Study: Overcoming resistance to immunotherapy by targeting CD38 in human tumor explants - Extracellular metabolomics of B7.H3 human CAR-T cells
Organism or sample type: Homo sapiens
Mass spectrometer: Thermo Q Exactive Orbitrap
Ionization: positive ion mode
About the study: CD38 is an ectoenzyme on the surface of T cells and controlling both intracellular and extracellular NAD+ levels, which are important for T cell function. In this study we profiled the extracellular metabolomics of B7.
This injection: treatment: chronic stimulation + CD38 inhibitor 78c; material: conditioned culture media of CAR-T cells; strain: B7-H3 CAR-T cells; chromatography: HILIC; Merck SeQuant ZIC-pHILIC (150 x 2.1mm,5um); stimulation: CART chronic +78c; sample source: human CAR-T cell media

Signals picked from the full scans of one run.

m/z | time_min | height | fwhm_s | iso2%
719.058 | 8.80 | 4.1e6 | 18 | -
130.050 | 8.82 | 1.1e7 | 16 | -
340.047 | 8.82 | 4.3e6 | 18 | -
156.077 | 8.84 | 7.7e8 | 6 | -
104.107 | 8.84 | 7.3e8 | 10 | -
158.081 | 8.84 | 4.1e6 | 23 | -
120.066 | 8.86 | 1.5e8 | 10 | -
133.069 | 8.86 | 3.5e7 | 6 | -
102.055 | 8.86 | 2.4e7 | 10 | -
90.055 | 8.86 | 1.6e7 | 5 | -
74.060 | 8.86 | 1.3e7 | 9 | -
118.079 | 8.88 | 1.3e7 | 7 | -
105.104 | 8.88 | 3.9e6 | 11 | -
104.107 | 8.90 | 1.2e9 | 10 | -
156.077 | 8.90 | 9.2e8 | 10 | -
132.077 | 8.90 | 9.0e8 | 8 | -
258.110 | 8.90 | 6.1e8 | 11 | 1
110.071 | 8.90 | 1.6e8 | 13 | -
165.088 | 8.90 | 8.3e7 | 17 | -
86.060 | 8.90 | 3.6e7 | 6 | -
129.066 | 8.90 | 2.0e7 | 3 | -
178.059 | 8.90 | 1.2e7 | 9 | -
125.076 | 8.90 | 9.6e6 | 9 | -
157.074 | 8.90 | 9.5e6 | 17 | -
292.156 | 8.90 | 9.2e6 | 14 | -
132.066 | 8.92 | 9.1e8 | 15 | -
122.071 | 8.92 | 2.1e7 | 8 | -
90.055 | 8.94 | 3.8e7 | 5 | -
86.060 | 8.94 | 3.3e7 | 11 | -
441.163 | 8.94 | 1.7e7 | 15 | -
114.055 | 8.94 | 1.7e7 | 10 | -
114.066 | 8.94 | 9.4e6 | 10 | -
133.074 | 8.94 | 9.0e6 | 10 | -
446.159 | 8.94 | 8.4e6 | 13 | -
146.081 | 8.94 | 6.5e6 | 18 | -
134.070 | 8.94 | 5.5e6 | 8 | -
265.112 | 8.96 | 8.0e7 | 14 | 4
111.055 | 8.96 | 5.1e6 | 14 | -
132.072 | 8.98 | 5.2e6 | 5 | -
86.060 | 8.99 | 2.3e7 | 5 | -
144.048 | 8.99 | 9.5e6 | 17 | -
156.084 | 9.01 | 4.8e6 | 17 | -
144.066 | 9.01 | 4.0e6 | 40 | -
129.066 | 9.03 | 8.2e7 | 11 | -
90.055 | 9.03 | 6.5e7 | 10 | -
164.092 | 9.03 | 6.6e6 | 13 | -
83.060 | 9.03 | 4.0e6 | 31 | -
94.062 | 9.03 | 3.8e6 | 9 | -
309.129 | 9.05 | 4.8e7 | 10 | 2
217.130 | 9.05 | 1.3e7 | 11 | -
105.111 | 9.05 | 1.0e7 | 6 | -
176.092 | 9.07 | 3.4e7 | 9 | -
229.129 | 9.09 | 1.8e7 | 9 | -
147.076 | 9.09 | 9.0e6 | 6 | -
291.119 | 9.09 | 5.2e6 | 11 | -
391.102 | 9.11 | 4.1e7 | 10 | 3
203.053 | 9.11 | 2.3e7 | 8 | -
386.146 | 9.11 | 2.1e7 | 11 | 4
390.106 | 9.11 | 1.0e7 | 9 | -
407.076 | 9.11 | 6.7e6 | 11 | 7
385.150 | 9.11 | 5.0e6 | 13 | -
319.039 | 9.11 | 4.2e6 | 10 | -
297.057 | 9.13 | 4.5e7 | 8 | 9
307.026 | 9.13 | 5.8e6 | 8 | -
131.053 | 9.15 | 6.1e6 | 3 | -
84.044 | 9.22 | 4.7e7 | 6 | -
229.118 | 9.22 | 4.6e7 | 10 | -
169.058 | 9.22 | 3.9e7 | 14 | -
146.093 | 9.22 | 3.3e7 | 10 | -
249.108 | 9.22 | 6.1e6 | 25 | -
151.048 | 9.22 | 5.7e6 | 14 | -
185.032 | 9.22 | 3.9e6 | 10 | -
152.032 | 9.22 | 3.6e6 | 14 | -
147.070 | 9.24 | 6.5e6 | 9 | -
101.071 | 9.28 | 1.9e7 | 9 | -
147.077 | 9.30 | 1.4e9 | 14 | 1
148.080 | 9.30 | 7.6e7 | 16 | 1
130.050 | 9.32 | 1.2e9 | 15 | 1
84.044 | 9.32 | 7.0e7 | 14 | -
171.076 | 9.32 | 2.5e7 | 17 | -
148.074 | 9.32 | 1.1e7 | 14 | -
131.047 | 9.32 | 4.3e6 | 14 | -
177.123 | 9.32 | 3.9e6 | 15 | -
147.072 | 9.38 | 7.2e6 | 9 | -
130.046 | 9.38 | 5.6e6 | 9 | -
87.055 | 9.40 | 7.1e6 | 3 | -
130.045 | 9.40 | 6.9e6 | 11 | -
126.022 | 9.40 | 5.9e6 | 8 | -
128.071 | 9.43 | 3.6e6 | 165 | -
268.103 | 9.45 | 5.3e6 | 14 | -
250.092 | 9.45 | 4.5e6 | 13 | -
133.061 | 9.47 | 1.7e8 | 10 | 1
87.055 | 9.47 | 1.3e7 | 7 | -
116.034 | 9.47 | 1.1e7 | 10 | -
90.055 | 9.47 | 4.8e6 | 6 | -
423.111 | 9.49 | 6.6e6 | 13 | 6
454.110 | 9.49 | 3.8e6 | 13 | -
155.043 | 9.51 | 1.4e7 | 9 | -
104.071 | 9.51 | 4.2e6 | 6 | -
104.071 | 9.57 | 7.7e6 | 9 | -
132.066 | 9.57 | 4.5e6 | 10 | -
227.114 | 9.61 | 4.1e7 | 14 | -
203.114 | 9.61 | 3.6e7 | 12 | -
162.076 | 9.68 | 4.1e7 | 9 | 1
144.066 | 9.68 | 7.9e6 | 14 | -
180.087 | 9.68 | 6.1e6 | 13 | -
114.091 | 9.68 | 4.6e6 | 16 | -
165.088 | 9.72 | 6.6e6 | 22 | -
157.080 | 9.72 | 5.1e6 | 23 | -
132.102 | 9.74 | 1.6e7 | 72 | -
118.061 | 9.74 | 1.2e7 | 9 | -
110.071 | 9.74 | 1.0e7 | 7 | -
76.039 | 9.74 | 9.5e6 | 10 | -
88.039 | 9.74 | 5.3e6 | 10 | -
114.091 | 9.74 | 4.2e6 | 17 | -
305.146 | 9.74 | 3.5e6 | 13 | -
212.095 | 9.76 | 5.1e7 | 43 | 4
247.140 | 9.76 | 1.3e7 | 12 | -
175.071 | 9.76 | 7.3e6 | 8 | -
106.050 | 9.78 | 8.0e7 | 9 | 1
242.077 | 9.80 | 5.9e7 | 10 | 1
148.061 | 9.82 | 4.5e8 | 5 | -
291.119 | 9.82 | 4.6e6 | 13 | -
102.055 | 9.84 | 2.3e7 | 6 | -
84.045 | 9.84 | 2.1e7 | 6 | -
164.074 | 9.86 | 4.8e6 | 13 | -
148.061 | 9.88 | 5.7e8 | 8 | 1
130.050 | 9.88 | 1.8e8 | 14 | -
184.073 | 9.88 | 6.4e7 | 12 | 1
149.064 | 9.88 | 3.3e7 | 10 | 1
84.044 | 9.88 | 3.0e7 | 8 | -
154.074 | 9.88 | 1.3e7 | 10 | -
136.064 | 9.88 | 3.7e6 | 8 | -
176.103 | 9.91 | 8.6e7 | 13 | 1
159.077 | 9.91 | 7.3e7 | 14 | 1
198.085 | 9.91 | 7.6e6 | 12 | -
113.071 | 9.91 | 4.8e6 | 13 | -
162.076 | 10.03 | 1.2e7 | 8 | -
220.082 | 10.05 | 8.0e6 | 13 | -
134.045 | 10.07 | 5.6e7 | 9 | 1
88.039 | 10.07 | 8.4e6 | 9 | -
199.044 | 10.07 | 7.4e6 | 9 | -
116.034 | 10.07 | 4.1e6 | 9 | -
277.150 | 10.14 | 2.9e7 | 13 | -
309.129 | 10.14 | 4.5e6 | 5 | -
120.066 | 10.18 | 5.9e6 | 10 | -
310.113 | 10.22 | 7.6e6 | 14 | 3
118.086 | 10.26 | 6.0e6 | 133 | -
114.091 | 10.26 | 3.6e6 | 18 | -
166.071 | 10.28 | 2.3e8 | 17 | 1
276.119 | 10.28 | 2.9e7 | 13 | 2
120.066 | 10.30 | 7.6e6 | 15 | -
309.129 | 10.34 | 4.1e6 | 5 | -
176.067 | 10.39 | 3.9e6 | 9 | -
230.066 | 10.51 | 1.0e7 | 16 | -
291.640 | 10.51 | 6.0e6 | 80 | -
171.113 | 10.51 | 4.3e6 | 83 | -
263.013 | 10.57 | 1.8e7 | 10 | 10
241.031 | 10.59 | 2.9e8 | 10 | 9
249.045 | 10.59 | 6.2e6 | 10 | -
235.093 | 10.59 | 3.8e6 | 10 | -
260.076 | 10.66 | 5.1e6 | 8 | -
314.108 | 10.72 | 4.2e6 | 13 | 2
416.861 | 10.74 | 6.4e6 | 10 | 2
218.125 | 10.76 | 3.7e6 | 15 | -
247.140 | 10.78 | 1.0e7 | 16 | -
128.034 | 10.80 | 1.3e7 | 10 | -
172.024 | 10.82 | 3.6e6 | 10 | -
212.095 | 10.95 | 3.8e7 | 27 | -
319.161 | 11.07 | 1.3e7 | 13 | 2
441.145 | 11.07 | 1.0e7 | 10 | 2
337.172 | 11.09 | 7.0e8 | 12 | 2
335.156 | 11.11 | 5.7e6 | 15 | 70
175.144 | 11.22 | 2.3e7 | 13 | -
203.150 | 11.32 | 8.2e7 | 16 | -
233.124 | 11.32 | 2.2e7 | 12 | 1
156.077 | 11.42 | 5.3e6 | 57 | -
430.099 | 11.45 | 5.7e6 | 10 | 8
277.103 | 11.51 | 7.5e6 | 9 | 2
177.087 | 11.57 | 7.4e6 | 19 | -
370.074 | 11.59 | 6.2e6 | 12 | 8
442.147 | 11.59 | 5.9e6 | 13 | -
304.162 | 11.63 | 1.4e7 | 11 | 1
205.155 | 11.73 | 5.7e6 | 14 | -
309.166 | 11.75 | 2.0e7 | 25 | 2
189.160 | 12.14 | 1.1e7 | 17 | -
134.101 | 12.48 | 3.8e6 | 15 | -
116.071 | 12.50 | 7.0e7 | 15 | -
133.097 | 12.50 | 6.5e7 | 15 | 1
115.087 | 12.50 | 2.0e7 | 16 | -
161.129 | 12.81 | 2.3e7 | 15 | 1
101.071 | 12.91 | 6.4e6 | 15 | -
132.102 | 13.19 | 6.4e6 | 84 | -
177.087 | 13.27 | 1.6e7 | 20 | -
156.077 | 13.38 | 4.4e6 | 70 | -
118.086 | 13.38 | 3.8e6 | 73 | -
131.090 | 13.40 | 8.1e6 | 8 | -
137.103 | 13.44 | 3.6e6 | 5 | -
147.113 | 13.50 | 2.9e8 | 10 | -
130.086 | 13.52 | 1.7e8 | 19 | -
